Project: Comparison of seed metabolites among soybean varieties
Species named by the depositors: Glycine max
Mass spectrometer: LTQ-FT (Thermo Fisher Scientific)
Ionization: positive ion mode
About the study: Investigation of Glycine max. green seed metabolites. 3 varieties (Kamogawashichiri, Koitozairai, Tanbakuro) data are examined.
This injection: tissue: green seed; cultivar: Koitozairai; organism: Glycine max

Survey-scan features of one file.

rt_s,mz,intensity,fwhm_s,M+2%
2538,686.452,1.1e3,36,-
2538,521.316,1.1e3,22,-
2538,746.528,1.0e3,68,-
2538,391.287,9.7e2,14,-
2538,378.051,7.6e2,38,-
2538,551.339,7.5e2,19,-
2541,685.500,1.1e3,80,-
2541,1133.794,1.1e3,82,-
2541,1101.834,1.1e3,50,-
2541,377.046,8.7e2,34,-
2543,762.529,3.3e3,92,-
2543,860.537,2.0e3,147,-
2543,1120.694,1.5e3,24,-
2543,738.519,1.1e3,30,-
2543,1101.870,9.7e2,27,-
2543,709.464,9.2e2,28,-
2545,709.445,1.9e3,21,-
2545,1126.685,1.2e3,19,-
2545,737.468,9.4e2,31,-
2548,848.565,1.6e3,30,-
2548,609.268,1.4e3,82,-
2548,755.450,1.4e3,29,-
2551,236.184,2.1e3,26,-
2551,1139.700,1.9e3,48,-
2551,1120.756,1.8e3,31,-
2551,810.326,1.1e3,25,-
2551,810.350,1.1e3,112,-
2553,763.532,2.0e3,61,-
2553,1132.705,1.9e3,87,-
2553,249.206,1.0e3,21,-
2553,712.466,8.7e2,21,-
2553,709.499,8.7e2,13,-
2556,574.490,1.3e3,34,-
2556,609.242,1.2e3,58,-
2556,746.544,8.7e2,34,-
2559,746.506,5.3e3,247,-
2559,745.523,2.0e3,21,-
2559,559.342,1.3e3,45,-
2559,551.854,1.3e3,24,-
2559,711.532,8.6e2,16,-
2559,625.291,8.4e2,28,-
2561,1142.660,1.2e3,18,-
2561,188.018,8.2e2,19,-
2561,304.646,7.5e2,18,-
2564,746.489,9.3e2,43,-
2564,376.053,9.1e2,65,-
2564,573.496,9.0e2,18,-
2567,188.017,1.2e3,79,-
2569,378.016,3.0e3,36,-
2569,376.018,2.4e3,39,-
2569,189.015,9.8e2,34,-
2569,685.419,8.2e2,33,-
2569,611.286,7.4e2,21,-
2572,425.266,3.0e3,38,-
2572,714.507,1.2e3,16,-
2572,810.394,9.1e2,31,-
2572,551.339,8.7e2,18,-
2574,378.046,1.2e3,34,-
2574,1120.790,8.6e2,26,-
2577,736.531,3.9e3,80,-
2577,368.242,2.1e3,62,-
2577,1132.835,1.5e3,39,-
2577,1123.734,1.2e3,12,-
2577,1118.862,1.2e3,23,-
2577,368.247,1.1e3,46,-
2577,368.256,9.1e2,25,-
2577,117.589,8.8e2,33,-
2579,737.518,2.2e3,80,-
2579,736.549,1.9e3,64,-
2579,737.457,1.8e3,90,-
2579,812.542,1.1e3,10,-
2579,711.517,9.5e2,65,-
2579,376.011,7.7e2,15,-
2582,1133.709,1.7e3,55,-
2582,736.417,1.4e3,97,-
2584,810.896,1.3e3,23,-
2584,737.442,1.2e3,71,-
2584,737.421,1.1e3,53,-
2587,378.038,3.9e3,24,-
2587,540.947,3.1e3,27,-
2587,737.535,1.4e3,60,-
2587,1133.834,1.2e3,34,-
2587,729.527,1.2e3,30,-
2589,387.759,1.6e3,49,-
2589,1120.817,1.0e3,28,-
2591,368.237,1.3e3,74,-
2591,810.442,1.2e3,26,-
2591,776.456,1.1e3,42,-
2591,674.456,1.0e3,26,-
2591,737.470,9.9e2,14,-
2591,378.006,8.5e2,19,-
2594,1118.777,3.6e3,14,-
2594,1133.792,1.8e3,40,-
2594,614.472,1.6e3,27,-
2594,736.426,9.8e2,47,-
2596,376.019,2.9e3,40,-
2596,675.443,2.8e3,33,-
2596,377.041,2.4e3,84,-
2598,775.579,3.2e3,66,-
2598,736.437,1.6e3,58,-
2598,1133.659,1.4e3,71,-
2598,1119.869,1.4e3,17,-
2598,1118.901,1.3e3,42,-
2598,736.568,1.1e3,17,-
2598,810.943,1.0e3,14,-
2601,613.471,4.7e3,31,-
2601,954.658,2.3e3,44,-
2601,376.048,2.0e3,102,-
2601,775.476,1.9e3,42,-
2601,559.342,1.8e3,66,-
2601,1102.643,1.6e3,23,-
2601,954.695,1.5e3,34,-
2601,674.426,1.5e3,16,-
2601,755.449,1.5e3,19,-
2601,810.877,1.3e3,23,-
2601,737.559,9.0e2,21,-
2603,380.038,2.0e3,144,-
2603,783.574,1.6e3,61,-
2603,955.495,1.6e3,66,-
2603,955.528,1.5e3,61,-
2603,711.533,8.9e2,21,-
2605,379.038,4.0e3,118,-
2605,613.445,3.1e3,68,-
2605,776.565,2.6e3,61,-
2605,378.030,2.2e3,55,-
2605,1494.712,2.1e3,90,-
2605,775.599,1.8e3,51,-
2605,1118.549,1.5e3,69,-
2605,559.854,9.9e2,53,-
2605,674.407,8.8e2,21,-
2608,654.509,5.3e3,63,-
2608,609.295,3.5e3,44,-
2608,775.516,3.1e3,40,-
2608,306.739,2.4e3,66,-
2608,1121.734,2.3e3,59,-
2608,614.448,2.0e3,32,-
2608,775.454,1.8e3,66,-
2608,1119.811,1.7e3,37,-
2608,968.631,1.7e3,16,-
2608,609.266,1.6e3,110,-
2608,614.473,1.5e3,14,-
2608,380.025,1.2e3,14,-
2608,625.247,1.0e3,25,-
2610,1118.639,3.1e3,91,-
2610,955.641,2.5e3,63,-
2610,1104.706,1.7e3,149,-
2610,1102.535,1.7e3,73,-
2610,1118.857,1.6e3,11,-
2610,655.398,1.5e3,30,-
2610,686.450,1.4e3,49,-
2610,957.624,1.4e3,56,-
2610,613.421,1.4e3,47,-
2610,1101.832,1.4e3,90,-
2610,609.229,1.3e3,162,-
2610,559.844,1.0e3,66,-
2610,306.748,1.0e3,47,-
2612,775.496,3.9e3,68,-
2612,306.735,3.1e3,66,-
2612,937.530,3.1e3,59,-
2612,1102.756,2.5e3,74,-
2612,997.766,2.3e3,35,-
2612,1101.786,2.2e3,115,-
2612,1118.598,1.6e3,89,-
2612,776.583,1.6e3,63,-
2612,1103.622,1.3e3,11,-
2612,306.749,1.2e3,37,-
2612,938.656,1.1e3,35,-
2615,709.481,6.4e3,230,-
2615,613.509,5.8e3,73,-
2615,1118.814,3.2e3,113,-
2615,377.041,3.0e3,30,-
2615,1101.641,2.3e3,45,-
2615,306.742,2.2e3,66,-
2615,1120.696,2.1e3,84,-
2615,937.628,1.9e3,54,-
2615,613.521,1.6e3,71,-
2615,955.585,1.4e3,38,-
2615,937.502,1.3e3,71,-
2615,737.535,1.2e3,33,-
2617,775.520,3.1e3,14,-
2617,782.570,2.5e3,47,-
2617,848.566,2.1e3,28,-
2617,614.435,1.5e3,89,-
2617,685.465,1.4e3,14,-
2619,777.542,5.4e3,61,-
2619,378.025,4.0e3,1375,-
2619,939.596,3.7e3,47,-
2619,573.488,2.6e3,54,-
2619,655.512,2.4e3,49,-
2619,709.445,1.8e3,35,-
2619,756.537,1.8e3,56,-
2619,786.628,1.7e3,30,-
2619,477.293,1.3e3,28,-
2621,954.556,3.6e3,81,-
2621,757.525,3.5e3,64,-
2621,954.493,3.1e3,71,-
2621,381.036,2.9e3,56,-
2621,954.525,2.6e3,71,-
2621,614.512,2.4e3,66,-
2621,685.448,2.2e3,28,-
2621,1101.577,2.1e3,107,-
2621,937.470,1.8e3,44,-
2621,387.763,1.5e3,56,-
2621,1119.554,1.5e3,62,-
2621,756.578,1.4e3,42,-
2621,736.437,1.3e3,23,-
2621,938.632,1.3e3,82,-
2621,378.052,1.1e3,49,-
2621,468.788,1.0e3,9,-
2621,711.518,1.0e3,24,-
2624,338.342,4.3e3,18,-
2624,376.032,2.8e3,184,-
2624,716.524,2.7e3,51,-
2624,787.605,2.5e3,71,-
2624,938.533,2.0e3,42,-
2624,304.641,1.7e3,110,-
2624,614.473,1.7e3,40,-
2624,937.653,1.6e3,71,-
2624,1119.601,1.4e3,120,-
2624,1132.675,8.5e2,16,-
2626,954.638,4.3e3,73,-
2626,1101.612,2.5e3,99,-
2626,1101.532,2.4e3,71,-
2626,812.544,2.2e3,54,-
2626,955.660,1.8e3,63,-
2626,737.472,1.5e3,16,-
2626,742.539,1.5e3,31,-
2626,379.028,1.1e3,36,-
2626,746.546,9.0e2,12,-
2628,956.623,4.4e3,54,-
2628,613.431,3.8e3,61,-
2628,954.578,1.8e3,76,-
2628,304.634,1.4e3,99,-
2628,613.411,1.2e3,35,-
2628,1120.636,8.2e2,21,-
2631,775.561,3.9e3,68,-
2631,687.496,3.2e3,88,-
2631,711.460,2.1e3,64,-
2631,380.042,2.0e3,16,-
2631,559.353,1.9e3,81,-
2631,1135.752,1.4e3,26,-
2631,1293.758,1.3e3,28,-
2631,378.046,1.3e3,26,-
2631,376.054,1.0e3,26,-
2631,307.237,9.4e2,59,-
2631,567.420,7.5e2,12,-
2633,338.342,6.0e3,9,-
2633,1146.756,3.0e3,89,-
2633,378.016,2.9e3,66,-
2633,786.558,1.2e3,32,-
2633,559.844,1.1e3,19,-
2633,1119.869,9.8e2,54,-
2633,551.341,8.8e2,21,-
2633,938.658,7.5e2,19,-
2633,615.438,7.5e2,21,-
2635,540.612,3.8e3,40,-
2635,737.506,3.0e3,37,-
2635,378.021,2.8e3,490,-
2635,376.019,2.7e3,27,-
2635,378.029,2.6e3,59,-
2635,775.519,2.4e3,12,-
2635,377.030,1.2e3,76,-
2635,960.577,1.2e3,26,-
2635,810.960,9.3e2,24,-
2635,1124.739,8.8e2,14,-
2635,338.328,8.3e2,19,-
2635,1119.908,7.7e2,9,-
2638,736.471,2.4e3,33,-
2638,595.472,1.8e3,14,-
2638,1132.652,1.7e3,42,-
2638,685.432,1.1e3,61,-
2640,435.251,2.2e3,22,-
2640,1133.707,1.4e3,23,-
2640,377.031,1.1e3,15,-
2640,954.694,1.1e3,34,-
2643,959.572,1.6e3,52,-
2643,937.548,1.3e3,12,-
2643,1102.837,1.0e3,67,-
2643,1118.575,1.0e3,19,-
2643,810.461,9.6e2,103,-
2643,1125.719,9.2e2,21,-
2643,376.052,9.2e2,47,-
2645,613.471,3.5e3,18,-
2645,382.029,1.7e3,74,-
2647,567.420,1.2e3,15,-
2647,810.395,9.6e2,24,-
2647,937.635,9.5e2,17,-
2647,387.758,7.6e2,13,-
2650,541.282,1.7e3,87,-
2650,308.001,1.5e3,15,-
2658,745.541,1.3e3,90,-
2660,686.441,1.2e3,23,-
2660,746.466,8.5e2,16,-
2663,1123.592,1.7e3,71,-
2663,810.441,1.4e3,30,-
2663,1132.567,1.0e3,44,-
2663,737.465,9.8e2,21,-
2663,559.855,8.2e2,29,-
2666,745.523,1.5e3,16,-
2666,189.015,7.8e2,19,-
2668,236.184,3.0e3,45,-
2668,376.019,2.3e3,30,-
2668,378.045,1.4e3,36,-
2668,611.287,1.2e3,19,-
2668,236.179,8.3e2,24,-
2668,338.336,8.2e2,27,-
2671,728.523,2.5e3,121,-
2671,551.853,1.6e3,81,-
2671,810.963,8.9e2,95,-
2671,379.032,8.2e2,24,-
2674,1123.760,1.6e3,67,-
2674,1142.659,1.5e3,57,-
2677,583.415,3.2e3,27,-
2677,958.647,2.1e3,41,-
2679,762.529,4.1e3,84,-
2679,1119.642,1.6e3,156,-
2679,810.325,8.7e2,43,-
2682,745.485,1.6e3,96,-
2682,188.017,1.2e3,133,-
2682,1123.782,1.2e3,68,-
2682,189.015,9.4e2,27,-
2682,379.044,9.0e2,32,-
2682,378.051,8.6e2,129,-
2685,617.515,2.3e3,49,-
2685,726.471,1.2e3,19,-
2685,747.508,1.1e3,27,-
2685,391.287,1.1e3,24,-
2685,583.440,8.8e2,44,-
2685,377.031,8.4e2,49,-
2685,188.018,8.3e2,43,-
2687,378.057,7.5e2,25,-
2690,686.520,3.5e3,35,-
2690,780.543,1.3e3,11,-
2690,1103.756,1.1e3,38,-
2690,117.589,9.4e2,57,-
2690,379.029,8.3e2,27,-
2693,1123.818,8.2e2,14,-
2693,1141.606,7.6e2,22,-
2696,583.415,6.0e3,33,-
2696,376.019,2.6e3,19,-
2696,551.352,2.3e3,49,-
2696,811.921,1.6e3,35,-
2696,583.392,7.8e2,33,-
2698,378.016,2.4e3,41,-
2698,745.487,1.8e3,65,-
2698,687.523,1.6e3,49,-
2698,583.429,1.2e3,16,-
2698,609.242,9.6e2,134,-
2701,584.418,4.3e3,38,-
2701,695.465,1.7e3,79,-
2701,609.269,1.2e3,25,-
2704,338.342,2.3e3,22,-
2704,745.523,2.1e3,57,-
2704,833.518,1.1e3,30,-
2704,583.368,1.0e3,14,-
2704,1125.560,8.5e2,30,-
2707,378.030,2.2e3,38,-
2707,378.046,1.5e3,22,-
2712,573.488,1.9e3,109,-
2712,304.641,1.0e3,30,-
2715,1124.597,1.3e3,127,-
2715,551.331,7.9e2,49,-
2718,779.555,2.1e3,22,-
2718,745.464,1.4e3,113,-
2718,1120.785,1.2e3,46,-
2718,540.591,1.0e3,16,-
2720,376.019,2.1e3,24,-
2720,685.499,1.1e3,101,-
2720,189.015,1.0e3,35,-
2723,1125.716,1.3e3,114,-
2723,727.452,8.3e2,19,-
2726,810.873,1.2e3,76,-
2726,117.589,8.1e2,22,-
2728,1120.755,2.4e3,46,-
2728,377.042,2.1e3,11,-
2728,1125.554,9.3e2,22,-
2731,1119.696,3.6e3,27,-
2736,1132.564,9.7e2,11,-
2742,1102.537,1.2e3,115,-
2742,189.015,8.0e2,16,-
2745,540.615,2.1e3,16,-
2745,686.449,1.8e3,24,-
2745,810.326,9.8e2,63,-
2747,378.038,3.6e3,38,-
2747,782.571,1.5e3,109,-
2747,559.845,1.2e3,52,-
2747,376.053,1.1e3,49,-
2747,379.031,8.3e2,33,-
2750,778.497,3.1e3,201,-
2750,378.016,2.5e3,46,-
2750,308.001,1.7e3,79,-
2750,389.265,1.6e3,74,-
2750,810.942,1.1e3,65,-
2750,810.394,1.0e3,131,-
2750,779.482,9.6e2,30,-
2750,685.465,8.5e2,25,-
2750,810.348,8.4e2,36,-
2753,1146.756,2.5e3,68,-
2753,447.250,1.8e3,33,-
2753,1123.592,1.6e3,54,-
